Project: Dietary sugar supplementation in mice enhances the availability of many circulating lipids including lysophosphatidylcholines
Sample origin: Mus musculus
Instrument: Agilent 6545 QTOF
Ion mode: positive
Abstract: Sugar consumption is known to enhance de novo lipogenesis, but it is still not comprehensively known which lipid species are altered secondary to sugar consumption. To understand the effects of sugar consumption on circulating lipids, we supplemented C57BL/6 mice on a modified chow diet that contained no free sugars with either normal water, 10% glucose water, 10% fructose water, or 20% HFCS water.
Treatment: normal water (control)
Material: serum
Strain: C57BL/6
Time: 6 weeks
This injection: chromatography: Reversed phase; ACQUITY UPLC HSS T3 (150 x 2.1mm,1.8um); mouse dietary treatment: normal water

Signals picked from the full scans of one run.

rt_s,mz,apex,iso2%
584,563.6,3.7e2,-
585,334.3,4.2e2,-
585,660.8,4.0e2,-
585,703.5,3.7e2,-
585,453.2,3.6e2,-
585,704.5,4.0e2,-
586,655.5,5.1e2,-
586,554.3,3.5e2,-
586,637.3,5.0e2,-
586,836.8,3.9e2,-
587,540.3,4.9e2,-
587,738.4,1.1e3,-
588,641.5,4.1e2,-
589,654.3,1.7e3,-
589,659.3,7.1e2,-
590,725.4,7.2e2,-
590,848.5,3.8e2,-
590,484.4,3.0e2,-
591,748.8,6.0e2,-
591,804.5,4.5e2,-
591,681.5,3.6e2,-
592,456.8,2.5e2,-
593,748.8,5.6e2,-
593,1012.7,3.5e2,-
593,563.6,3.8e2,-
596,716.4,3.6e2,-
596,792.8,5.7e2,-
597,748.8,5.4e2,-
597,726.8,3.0e2,-
598,924.8,3.1e2,-
599,1166.7,3.6e2,-
599,1012.7,2.8e2,-
600,704.5,3.8e2,-
600,858.7,2.9e2,-
601,792.8,6.0e2,-
602,484.4,3.0e2,-
603,572.4,3.7e2,-
603,836.8,3.9e2,-
603,236.9,2.9e2,-
604,748.8,5.7e2,-
604,792.8,5.5e2,-
605,616.0,3.4e2,-
605,638.0,2.9e2,-
605,681.5,4.1e2,-
605,892.5,3.7e2,-
606,660.0,3.5e2,-
607,792.7,4.7e2,-
610,682.8,3.1e2,-
611,458.4,6.7e2,-
611,748.8,5.9e2,-
611,281.3,4.2e2,-
611,703.5,3.0e2,-
611,236.9,4.3e2,-
611,477.4,2.9e2,-
612,278.2,4.8e2,-
612,430.4,1.1e3,-
612,302.2,4.7e2,-
613,257.3,6.5e2,-
613,262.3,5.7e2,-
613,769.6,5.3e2,-
613,456.8,4.9e2,-
613,434.8,4.6e2,-
613,1144.7,4.4e2,-
613,326.3,4.4e2,-
613,228.2,4.3e2,-
613,279.2,3.5e2,-
613,770.8,8.7e2,-
613,263.2,4.0e2,-
613,382.4,3.7e2,-
613,266.2,3.2e2,-
614,280.3,1.4e3,-
614,408.3,9.6e2,-
614,472.4,3.8e2,-
614,704.5,3.5e2,-
614,660.0,2.7e2,-
614,306.3,1.2e3,-
614,616.8,1.0e3,-
614,265.3,5.5e2,-
614,214.9,4.9e2,-
614,412.9,4.1e2,-
614,224.9,2.9e2,-
614,672.4,2.7e2,-
615,792.8,7.5e2,-
615,301.2,6.3e2,-
615,565.6,4.5e2,-
615,632.8,3.6e2,-
616,404.4,4.0e2,-
616,414.4,2.8e2,-
616,748.0,3.9e2,-
616,726.8,3.3e2,-
616,1012.7,3.2e2,-
618,747.5,4.3e2,-
618,858.7,3.0e2,-
618,563.6,6.6e2,-
619,672.4,3.0e2,-
620,1012.7,4.0e2,-
620,616.0,3.7e2,-
620,716.4,3.4e2,-
620,1034.7,2.8e2,-
621,632.8,3.8e2,-
621,682.7,2.7e2,-
622,725.5,1.0e3,-
622,726.0,4.9e2,-
622,473.4,3.4e2,-
622,1144.7,2.6e2,-
623,527.4,4.0e2,-
623,634.4,2.4e2,-
624,638.0,4.1e2,-
625,892.5,3.4e2,-
626,704.0,9.7e2,-
626,214.9,3.0e2,-
626,792.8,5.4e2,-
626,236.9,4.0e2,-
627,458.4,1.0e3,-
627,484.4,2.7e2,-
627,703.5,9.0e2,-
628,412.9,3.5e2,-
629,704.5,4.6e2,-
629,593.9,4.3e2,-
629,1034.7,3.0e2,-
630,610.8,3.6e2,-
631,748.8,4.6e2,-
632,836.8,4.9e2,-
632,858.7,2.9e2,-
632,632.8,2.7e2,-
632,681.5,1.3e3,-
633,682.0,9.6e2,-
633,748.8,5.4e2,-
633,924.8,2.7e2,-
634,293.3,4.6e2,-
634,312.3,5.7e2,-
635,592.6,3.6e2,-
636,619.6,1.5e3,-
636,792.8,6.6e2,-
636,591.6,9.7e2,-
636,593.9,3.2e2,-
636,440.4,2.9e2,-
637,660.0,1.1e3,-
637,659.5,1.5e3,-
638,332.3,6.3e2,-
638,484.4,3.8e2,-
639,304.3,3.7e2,-
640,283.3,1.4e3,-
640,257.3,3.2e2,-
641,792.8,6.0e2,-
641,423.3,8.7e2,-
641,716.4,3.8e2,-
642,748.8,5.3e2,-
642,549.9,3.2e2,-
642,412.9,3.1e2,-
642,473.4,4.8e2,-
643,383.4,7.6e2,-
643,571.9,3.1e2,-
643,637.5,1.6e3,-
644,638.0,1.2e3,-
645,283.3,1.3e3,-
645,760.5,4.1e2,-
645,458.4,3.8e2,-
645,434.8,4.0e2,-
646,748.8,4.1e2,-
646,682.7,3.0e2,-
647,549.9,3.0e2,-
648,848.5,4.1e2,-
648,616.0,1.3e3,-
648,946.8,3.9e2,-
648,725.5,2.9e2,-
649,615.5,1.7e3,-
649,858.7,3.4e2,-
650,748.8,4.5e2,-
650,257.3,2.2e2,-
652,704.0,2.5e2,-
653,1012.7,2.6e2,-
654,593.4,1.5e3,-
654,593.9,1.2e3,-
654,748.8,4.2e2,-
658,214.9,3.7e2,-
658,236.9,3.2e2,-
659,591.6,3.6e2,-
659,412.9,3.6e2,-
659,892.5,2.5e2,-
659,858.7,3.6e2,-
659,1124.8,3.6e2,-
660,748.8,3.7e2,-
661,571.9,9.1e2,-
662,632.8,3.2e2,-
663,572.4,7.1e2,-
663,716.4,3.5e2,-
664,374.3,3.4e2,-
664,704.5,3.8e2,-
665,358.3,3.0e2,-
665,1012.7,3.0e2,-
665,276.3,2.7e2,-
665,1080.8,5.4e2,-
665,880.7,2.8e2,-
666,549.4,1.5e3,-
666,319.3,5.7e2,-
666,748.7,3.8e2,-
666,892.5,3.5e2,-
667,549.9,1.0e3,-
667,860.7,3.4e2,-
